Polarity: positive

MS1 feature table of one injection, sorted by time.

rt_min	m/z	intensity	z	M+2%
16.66	136.027	1.5e1	-	-
16.67	167.039	5.7e1	-	-
16.67	552.559	3.9e1	-	-
16.67	357.264	3.7e1	-	-
16.67	591.558	2.7e1	-	-
16.67	583.609	2.5e1	-	-
16.67	437.361	2.2e1	-	-
16.67	250.179	1.3e1	-	-
16.68	338.354	4.8e1	-	-
16.68	539.534	2.0e1	-	-
16.68	763.515	1.7e1	-	-
16.68	473.362	1.6e1	-	-
16.68	606.597	5.1e1	-	-
16.68	559.496	2.2e1	-	-
16.68	615.555	2.1e1	-	-
16.68	547.506	1.9e1	-	-
16.69	611.185	2.3e1	-	-
16.69	597.618	2.2e1	-	-
16.69	409.274	1.9e1	-	-
16.69	598.530	1.3e1	-	-
16.70	415.293	4.1e1	-	-
16.70	534.506	2.7e1	-	-
16.70	399.313	2.5e1	-	-
16.70	570.480	2.1e1	-	-
16.70	531.464	1.8e1	-	-
16.71	385.298	3.6e1	-	-
16.71	574.529	3.0e1	-	-
16.71	530.488	1.4e1	-	-
16.72	552.552	4.8e1	-	-
16.72	618.607	4.4e1	-	-
16.72	566.572	4.3e1	-	-
16.72	690.699	3.9e1	-	-
16.72	647.629	2.4e1	-	-
16.72	663.673	2.3e1	-	-
16.72	555.566	1.7e1	-	-
16.72	533.371	1.5e1	-	-
16.73	604.591	4.5e1	-	-
16.73	662.661	3.8e1	-	-
16.73	591.570	3.3e1	-	-
16.73	581.582	2.7e1	-	-
16.73	690.687	2.7e1	-	-
16.73	700.673	2.3e1	1	-
16.73	601.551	2.2e1	-	-
16.73	708.524	2.0e1	-	-
16.73	495.472	2.0e1	-	-
16.73	599.538	1.6e1	-	-
16.73	764.554	1.3e1	-	-
16.73	689.690	1.3e1	-	-
16.74	595.600	3.3e1	-	-
16.74	586.531	3.1e1	-	-
16.74	633.619	2.7e1	-	-
16.74	629.586	2.3e1	-	-
16.74	506.471	2.3e1	-	-
16.74	680.708	2.2e1	-	-
16.74	706.727	1.9e1	-	-
16.74	514.529	1.9e1	-	-
16.74	612.653	1.9e1	-	-
16.74	718.723	1.5e1	-	-
16.74	407.336	1.5e1	-	-
16.74	592.581	6.2e1	-	-
16.74	565.564	2.6e1	-	-
16.74	510.511	2.6e1	-	-
16.74	505.445	1.5e1	-	-
16.74	484.406	1.3e1	-	-
16.74	714.693	1.3e1	-	-
16.75	338.346	4.3e1	-	-
16.75	638.665	3.7e1	-	-
16.75	563.541	3.3e1	-	-
16.75	628.577	3.0e1	-	-
16.75	526.537	3.0e1	-	-
16.75	484.489	1.4e1	-	-
16.76	594.605	5.8e1	-	-
16.76	646.625	4.6e1	-	-
16.76	644.611	3.8e1	-	-
16.76	607.603	3.1e1	-	-
16.76	658.635	2.8e1	-	-
16.76	520.497	2.6e1	-	-
16.76	217.112	2.4e1	-	-
16.76	643.585	2.3e1	-	-
16.76	613.557	1.5e1	-	-
16.77	540.555	3.6e1	-	-
16.77	553.558	2.8e1	-	-
16.77	587.529	2.7e1	-	-
16.77	575.535	2.5e1	-	-
16.77	572.526	2.4e1	-	-
16.77	498.508	1.7e1	-	-
16.78	648.646	4.4e1	1	-
16.78	129.991	1.7e1	-	-
16.78	511.508	1.5e1	-	-
16.79	622.635	5.3e1	-	-
16.79	608.620	5.0e1	-	-
16.79	596.611	4.8e1	-	-
16.79	401.299	3.4e1	-	-
16.79	508.492	2.7e1	-	-
16.79	443.348	2.0e1	-	-
16.79	719.563	1.9e1	-	-
16.79	606.605	5.0e1	-	-
16.79	593.588	3.5e1	-	-
16.79	652.677	2.8e1	-	-
16.79	415.297	2.5e1	-	-
16.79	539.545	2.5e1	-	-
16.79	668.623	1.9e1	-	-
16.79	700.682	1.8e1	-	-
16.79	542.573	1.7e1	-	-
16.79	716.715	1.5e1	-	-
16.80	616.578	3.5e1	-	-
16.80	591.575	3.4e1	-	-
16.80	589.542	2.9e1	-	-
16.80	763.534	2.8e1	-	-
16.80	535.500	2.8e1	-	-
16.80	508.482	2.4e1	-	-
16.80	561.524	2.2e1	-	-
16.81	600.536	3.2e1	-	-
16.81	394.309	2.0e1	-	-
16.81	102.092	1.8e1	-	-
16.81	545.493	1.5e1	-	-
16.82	564.549	5.5e1	1	-
16.82	568.587	4.8e1	1	-
16.82	552.559	4.7e1	-	-
16.82	610.629	4.4e1	-	-
16.82	609.618	3.7e1	-	-
16.82	579.571	3.6e1	-	-
16.82	547.501	2.7e1	-	-
16.82	528.435	2.7e1	-	-
16.82	726.686	1.8e1	-	-
16.82	694.493	1.8e1	-	-
16.83	542.127	3.7e1	-	-
16.83	607.587	3.6e1	-	-
16.83	551.537	3.2e1	-	-
16.83	313.239	2.9e1	-	-
16.84	182.196	5.2e1	-	-
16.84	601.546	3.1e1	-	-
16.84	546.491	2.2e1	-	-
16.84	707.505	2.1e1	-	-
16.84	506.463	1.8e1	-	-
16.84	528.564	1.3e1	-	-
16.85	594.595	6.0e1	-	-
16.85	550.187	5.7e1	1	41
16.85	576.558	4.6e1	-	-
16.85	662.652	3.4e1	-	-
16.85	563.527	3.4e1	-	-
16.85	399.322	2.8e1	-	-
16.85	619.600	2.7e1	-	-
16.85	541.552	1.9e1	-	-
16.85	705.705	1.8e1	-	-
16.85	489.357	1.7e1	-	-
16.85	407.332	1.4e1	-	-
16.85	559.110	1.3e1	-	-
16.85	527.543	1.3e1	-	-
16.85	406.338	3.9e1	-	-
16.85	651.674	2.5e1	-	-
16.85	273.169	2.1e1	-	-
16.86	605.429	3.0e1	-	-
16.86	663.481	2.9e1	-	-
16.86	494.467	1.9e1	-	-
16.86	498.499	1.7e1	-	-
16.86	509.491	1.3e1	-	-
16.87	616.581	3.5e1	-	-
16.87	589.553	3.5e1	-	-
16.87	385.300	3.3e1	-	-
16.87	401.289	3.3e1	-	-
16.87	487.369	2.9e1	-	-
16.87	630.606	2.7e1	-	-
16.87	102.097	1.4e1	-	-
16.88	552.551	5.2e1	-	-
16.88	540.547	4.1e1	-	-
16.88	678.701	2.7e1	-	-
16.88	572.506	2.2e1	-	-
16.88	519.469	2.2e1	-	-
16.88	611.628	2.1e1	-	-
16.88	573.510	2.0e1	-	-
16.88	719.559	1.7e1	-	-
16.88	485.383	1.6e1	-	-
16.88	497.479	1.4e1	-	-
16.89	578.570	5.9e1	-	-
16.89	393.304	4.1e1	-	-
16.89	550.530	3.6e1	-	-
16.89	595.613	2.7e1	-	-
16.89	613.555	2.7e1	-	-
16.89	702.704	2.4e1	-	-
16.90	620.616	5.2e1	-	-
16.90	579.560	3.8e1	-	-
16.90	609.610	3.3e1	-	-
16.90	569.592	2.2e1	-	-
16.90	702.540	1.5e1	-	-
16.90	578.564	4.9e1	-	-
16.90	646.623	4.2e1	-	-
16.90	554.563	3.9e1	-	-
16.90	603.567	3.5e1	-	-
16.90	548.519	3.3e1	-	-
16.90	521.489	2.8e1	-	-
16.90	691.530	2.3e1	-	-
16.90	663.677	2.1e1	-	-
16.90	480.450	1.8e1	-	-
16.90	570.474	1.8e1	-	-
16.90	720.728	1.6e1	-	-
16.91	592.594	5.7e1	-	-
16.91	674.667	2.9e1	-	-
16.91	682.624	1.8e1	-	-
16.91	424.380	1.7e1	-	-
